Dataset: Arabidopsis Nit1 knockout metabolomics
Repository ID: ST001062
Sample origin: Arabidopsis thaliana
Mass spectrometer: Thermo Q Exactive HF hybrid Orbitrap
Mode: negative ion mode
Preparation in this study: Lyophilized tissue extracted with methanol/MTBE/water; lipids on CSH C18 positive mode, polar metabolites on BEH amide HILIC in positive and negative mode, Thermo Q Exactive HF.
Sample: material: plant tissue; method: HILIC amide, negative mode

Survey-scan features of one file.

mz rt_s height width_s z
165.076 286 3.0e5 4 -
339.094 287 1.6e6 6 1
304.068 287 1.6e6 13 1
625.215 287 9.3e5 5 -
197.056 287 8.4e5 3 -
312.095 287 6.2e5 4 1
124.987 287 5.6e5 7 -
179.038 287 4.2e5 17 -
158.045 287 3.4e5 8 -
186.040 287 3.3e5 10 -
119.027 287 3.3e5 4 -
642.206 287 2.9e5 5 -
149.045 287 2.9e5 7 -
393.177 287 2.6e5 4 -
325.078 287 5.9e5 5 1
327.130 287 4.3e5 6 -
159.029 287 2.9e5 19 -
144.001 288 1.5e6 2 -
179.055 289 5.0e5 8 -
379.125 289 3.5e5 6 1
173.001 289 3.4e5 4 -
121.028 290 8.5e5 2 -
147.065 290 2.9e6 5 1
133.050 290 7.8e5 4 1
172.968 290 3.7e5 5 -
101.023 291 1.0e6 10 1
321.083 291 8.1e5 8 -
444.137 291 3.5e5 3 1
127.003 291 3.2e5 7 -
385.151 291 1.8e6 4 1
174.016 291 6.2e5 12 -
124.987 291 5.0e5 7 -
433.208 291 2.9e5 9 -
105.018 291 2.7e5 9 -
173.000 291 2.6e5 7 -
311.135 292 1.8e6 5 1
144.001 292 1.6e6 4 -
83.013 292 9.7e5 2 1
115.003 292 9.4e5 7 -
133.050 292 8.9e5 6 1
154.998 292 3.7e5 7 -
335.135 292 3.5e5 4 -
161.081 292 3.3e5 12 -
170.993 292 3.1e5 6 -
228.084 292 2.8e5 10 -
83.013 293 8.6e5 2 -
147.065 293 2.3e6 4 -
91.002 293 2.2e6 14 -
211.093 293 3.9e5 6 -
184.074 293 3.4e5 7 -
83.013 293 9.4e5 11 -
263.041 293 2.9e5 6 -
85.028 295 1.8e6 16 -
144.001 295 1.2e6 7 -
117.018 295 6.1e5 3 -
469.082 296 4.3e5 3 1
208.986 296 1.0e6 5 1
352.104 296 7.1e5 8 1
100.003 296 4.6e5 6 -
139.050 296 4.5e5 5 -
337.981 296 4.4e5 3 -
325.078 296 3.4e5 6 1
103.003 297 2.3e6 2 -
117.018 297 1.4e6 3 1
89.023 297 1.4e6 5 1
189.004 297 1.3e6 3 1
115.003 297 8.7e5 10 -
165.076 297 6.7e5 5 1
640.153 297 6.7e5 3 1
623.163 297 4.5e5 3 1
117.978 297 2.5e5 4 -
91.002 297 2.1e6 6 -
295.031 297 8.7e5 3 1
161.008 297 5.9e5 4 -
429.068 297 3.5e5 3 -
341.996 297 3.5e5 5 -
740.134 297 3.3e5 3 -
162.967 298 3.6e5 4 -
430.122 298 3.4e5 2 1
112.987 299 3.2e6 4 1
71.013 299 1.6e6 8 -
416.106 299 1.3e6 3 1
173.045 299 5.7e5 8 -
395.193 299 2.8e5 5 -
291.073 299 8.9e5 8 1
321.083 299 3.6e5 2 -
625.215 300 9.2e5 3 1
119.027 300 4.8e5 2 -
309.120 300 2.7e5 5 -
187.860 301 1.4e6 2 -
214.880 301 1.3e6 2 -
189.858 301 9.3e5 2 -
224.023 301 5.2e5 10 1
238.044 301 5.0e5 3 -
160.841 301 4.3e5 1 -
241.899 301 4.2e5 2 -
465.092 301 4.0e5 3 -
162.838 301 4.0e5 2 -
216.877 301 3.9e5 2 -
611.199 301 3.0e5 4 1
96.959 301 2.9e5 2 -
119.030 301 2.6e5 2 -
317.882 301 2.5e5 2 -
383.110 301 2.5e5 8 -
100.003 301 4.3e5 2 -
103.003 302 1.6e6 4 -
292.031 302 3.6e5 9 -
355.104 302 2.9e5 5 1
186.040 302 2.8e5 7 -
132.867 302 6.5e5 3 -
101.023 302 5.8e5 3 -
75.007 302 3.8e5 2 -
184.061 303 2.7e5 7 -
551.178 303 2.4e6 4 1
367.063 303 5.2e5 5 1
614.174 303 4.3e5 4 -
100.003 303 4.1e5 6 -
156.066 304 9.5e5 2 -
224.005 304 4.1e5 11 -
242.015 304 5.0e5 9 -
91.002 304 2.1e6 5 -
132.867 304 1.7e6 5 -
116.927 304 4.1e5 10 -
581.189 304 3.6e5 4 1
146.965 304 3.3e5 4 -
416.160 304 3.3e5 4 1
433.208 304 2.6e5 9 -
399.170 305 2.8e6 4 1
103.002 305 2.7e6 4 1
277.020 305 1.7e6 4 1
75.007 305 1.5e6 4 -
71.013 305 1.4e6 4 -
134.864 305 1.2e6 5 -
121.028 305 1.1e6 3 -
381.115 305 1.0e6 4 1
101.023 305 5.8e5 6 -
136.862 305 5.2e5 5 -
422.131 305 4.1e5 3 -
114.055 305 4.1e5 5 -
681.169 305 2.6e5 3 1
272.026 305 2.5e5 9 -
640.153 305 1.4e6 4 1
318.120 305 1.0e6 5 1
354.096 305 3.6e5 4 -
579.163 305 3.2e5 4 1
514.166 305 3.0e5 5 1
613.134 306 2.9e5 4 1
156.066 307 1.4e6 4 1
623.163 307 4.6e5 4 1
379.125 307 3.6e5 6 -
406.136 307 3.6e5 4 -
165.076 307 2.9e5 9 -
261.025 307 1.3e6 5 1
319.031 307 4.1e5 5 -
189.004 307 3.5e5 6 -
297.119 308 2.9e6 4 1
96.959 308 5.6e5 1 -
83.013 308 5.1e5 8 -
281.070 308 3.5e5 5 -
195.810 308 2.9e6 6 -
199.805 308 1.7e6 6 -
201.802 308 3.3e5 6 -
542.051 309 6.5e5 3 -
115.523 309 3.4e5 3 -
91.002 309 2.0e6 3 -
241.899 309 1.4e6 9 -
162.838 309 1.3e6 5 -
168.886 309 5.3e5 15 -
214.880 310 3.6e6 16 1
96.959 310 2.3e6 2 -
143.864 310 2.8e5 15 -
239.077 310 1.9e6 4 1
132.867 310 9.1e5 3 -
421.166 310 7.0e5 3 1
121.028 310 5.1e5 17 -
101.023 310 4.8e5 4 -
160.841 311 1.7e6 15 -
301.020 311 1.1e6 4 1
141.867 311 5.1e5 14 -
191.855 311 4.6e5 14 -
185.865 311 3.2e5 13 -
197.807 312 3.5e6 6 -
87.008 312 2.6e6 4 -
162.838 312 1.6e6 7 -
487.125 312 1.6e6 3 1
353.859 312 1.4e6 6 1
317.882 312 1.1e6 11 1
194.927 312 3.7e5 3 -
315.885 312 1.8e6 11 -
351.862 312 1.5e6 6 -
164.835 312 5.0e5 14 -
457.209 312 4.8e5 4 1
311.135 312 4.6e5 7 1
311.099 312 2.5e5 4 -
438.983 312 2.5e5 4 -
209.066 312 2.9e5 6 -
189.003 313 3.9e5 5 -
322.093 314 7.8e5 5 1
335.099 314 3.9e5 4 -
421.042 314 2.5e5 3 -
96.959 314 3.7e6 2 -
256.020 315 6.8e5 24 -
241.002 315 4.2e5 4 -
63.503 315 3.2e5 24 -
557.022 316 2.5e6 4 1
91.003 316 1.8e6 3 1
299.986 316 1.4e6 4 1
119.266 316 1.4e6 4 -
119.269 316 6.8e5 4 -
100.932 316 6.7e5 25 -
315.012 316 3.8e5 3 -
169.040 316 3.8e5 3 -
320.959 316 3.8e5 4 -
446.047 316 3.5e5 4 1
95.951 316 3.0e5 4 -
173.925 316 2.7e5 9 -
119.517 316 2.6e5 4 -
395.193 316 6.9e5 5 1
99.008 317 2.2e6 4 -
91.002 317 2.1e6 8 -
556.267 317 2.7e5 2 1
203.056 317 2.6e5 5 -
475.146 317 2.6e5 5 -
129.018 318 3.2e6 8 -
347.026 318 8.3e5 7 1
302.088 318 6.1e5 3 1
216.877 318 1.1e6 16 -
111.008 319 1.8e6 9 -
554.347 320 1.4e6 2 1
327.109 320 8.5e5 4 1
574.037 320 6.4e5 2 1
123.520 320 3.8e5 2 -
497.131 320 3.2e5 2 1
255.822 320 2.6e5 7 -
111.008 321 1.5e6 3 -
447.188 321 3.5e5 3 1
365.036 321 3.0e5 7 1
311.135 321 2.5e5 5 1
481.121 322 1.5e6 3 1
145.013 322 6.1e5 11 -
116.927 322 4.2e5 11 -
325.114 323 9.2e5 4 1
71.013 323 8.8e5 20 -
119.034 323 4.7e5 7 -
400.074 323 3.2e5 4 -
194.049 323 3.1e5 3 -
207.030 324 2.5e6 4 1
492.104 324 1.5e6 2 1
363.074 324 3.4e5 3 -
342.080 324 5.3e5 5 1
339.192 324 4.7e5 5 -
89.023 324 3.9e5 15 -
441.144 324 3.9e5 3 -
179.071 326 1.2e6 5 -
164.047 326 8.0e5 6 -
438.998 326 6.1e5 6 1
679.153 326 3.1e5 4 1
436.074 326 2.9e5 2 -
84.768 326 1.7e6 5 -
115.002 326 1.4e6 6 1
437.040 326 1.4e6 4 1
149.023 326 1.1e6 6 -
84.769 326 9.2e5 5 -
531.100 326 6.1e5 6 1
419.029 326 3.0e5 3 -
85.019 326 3.0e5 5 -
248.080 326 3.0e5 5 -
120.016 327 5.5e5 4 -
121.028 327 4.7e5 11 -
120.019 327 3.2e5 4 -
560.021 327 4.7e5 2 -
307.084 327 8.4e5 4 1
385.154 327 6.1e5 3 1
194.927 327 3.5e5 4 -
270.044 327 2.6e5 2 -
297.119 328 3.7e6 4 1
129.018 328 1.4e6 4 -
111.008 329 9.8e5 6 -
151.025 329 2.0e6 2 1
160.841 329 5.5e5 3 -
96.959 330 3.2e6 3 -
319.094 330 1.1e6 2 1
197.807 330 7.4e5 2 -
499.915 330 6.8e5 3 1
195.810 330 5.7e5 2 -
162.838 330 5.0e5 4 -
315.885 330 4.3e5 2 -
199.805 330 3.7e5 2 -
317.881 330 2.5e5 2 -
351.861 330 2.5e5 2 -
514.019 330 1.8e6 2 1
108.515 330 9.1e5 3 -
108.518 330 4.9e5 3 -
438.052 330 4.3e5 3 -
869.133 330 4.1e5 2 1
326.109 330 3.1e5 3 -
140.009 332 5.9e5 3 -
645.258 332 4.8e5 3 1
315.081 332 3.6e5 2 -
250.072 332 1.4e6 3 1
116.927 332 8.4e5 5 -
132.867 332 8.0e5 2 -
158.033 332 7.6e5 3 1
100.932 332 5.9e5 8 -
287.077 332 5.7e5 3 1
193.013 332 5.0e5 3 -
149.023 332 4.9e5 5 1
101.023 332 4.6e5 12 -
225.024 332 3.3e5 4 -
353.037 332 3.2e5 3 -
457.208 332 3.2e5 5 -
372.115 332 3.0e5 4 1
241.035 332 2.7e5 5 -
325.114 332 2.6e5 6 -
282.062 332 2.5e5 5 -
97.003 333 2.9e6 4 -
220.032 333 7.1e5 3 -
478.088 333 3.6e5 3 1
114.030 333 3.0e6 2 1
237.040 333 4.0e5 10 -
365.124 333 3.8e5 4 1
319.067 334 2.5e6 4 1
91.002 334 2.2e6 20 -
405.177 334 6.0e5 3 1
211.024 334 3.8e6 4 1
129.018 334 2.5e6 7 1
338.089 334 6.5e5 5 -
339.092 335 8.0e5 6 1
241.899 335 5.5e5 7 -
175.024 335 4.8e5 11 1
146.965 335 4.7e5 9 -
315.109 335 4.3e5 4 1
387.166 335 3.2e5 8 1
378.105 335 2.8e5 4 1
275.152 335 1.9e6 4 -
356.084 335 1.6e6 4 1
134.864 335 7.6e5 9 -
85.028 335 5.5e5 12 -
329.065 335 3.6e5 4 -
338.147 335 3.3e5 4 1
293.088 335 2.8e5 4 -
100.003 335 2.8e5 13 -
299.090 336 4.6e5 4 1
192.033 336 5.7e5 8 -
435.057 336 4.3e5 3 -
326.109 337 5.2e5 4 1
276.155 337 2.8e5 4 -
99.008 337 2.2e6 9 1
132.867 337 1.1e6 6 -
351.166 337 5.5e5 3 -
534.139 337 5.4e5 5 -
347.026 337 5.3e5 10 -
136.862 337 3.2e5 7 -
214.880 338 1.3e6 7 1
187.860 338 1.2e6 11 -
489.152 338 1.0e6 2 1
189.857 338 7.8e5 8 -
133.050 338 5.3e5 6 -
85.028 338 4.2e5 4 -
405.177 338 4.0e5 3 -
209.066 338 4.0e5 5 1
535.145 338 3.7e5 4 -
838.243 340 3.2e5 5 -
565.193 340 3.0e5 3 1
561.158 340 2.0e6 5 1
129.018 340 1.8e6 3 -
508.099 340 1.5e6 3 1
498.162 340 6.1e5 4 1
510.075 340 5.6e5 3 1
236.005 341 3.4e6 14 1
63.503 341 2.6e5 14 -
87.007 341 2.5e5 17 -
341.124 341 2.8e6 2 1
464.279 341 1.5e6 3 1
306.962 341 1.2e6 2 1
457.208 341 9.9e5 2 1
407.110 341 7.0e5 2 1
206.049 341 5.6e5 2 -
473.203 341 5.6e5 3 1
413.084 341 4.9e5 2 -
101.023 341 4.8e5 25 -
85.028 341 4.4e5 3 -
518.188 341 3.8e5 4 1
595.205 341 3.7e5 2 1
401.109 341 3.4e5 2 1
242.015 341 3.3e5 13 -
365.124 341 3.1e5 2 -
344.027 341 2.6e5 2 -
225.113 341 2.5e5 2 -
411.203 342 6.6e5 2 1
100.932 342 5.1e5 5 -
221.067 342 4.2e5 4 1
135.011 342 4.0e5 7 -
161.045 342 3.1e5 5 1
255.822 342 3.1e5 2 -
257.819 342 2.9e5 2 -
187.860 343 2.0e6 2 -
189.857 343 1.3e6 3 -
162.838 343 7.7e5 2 -
160.841 343 7.2e5 2 -
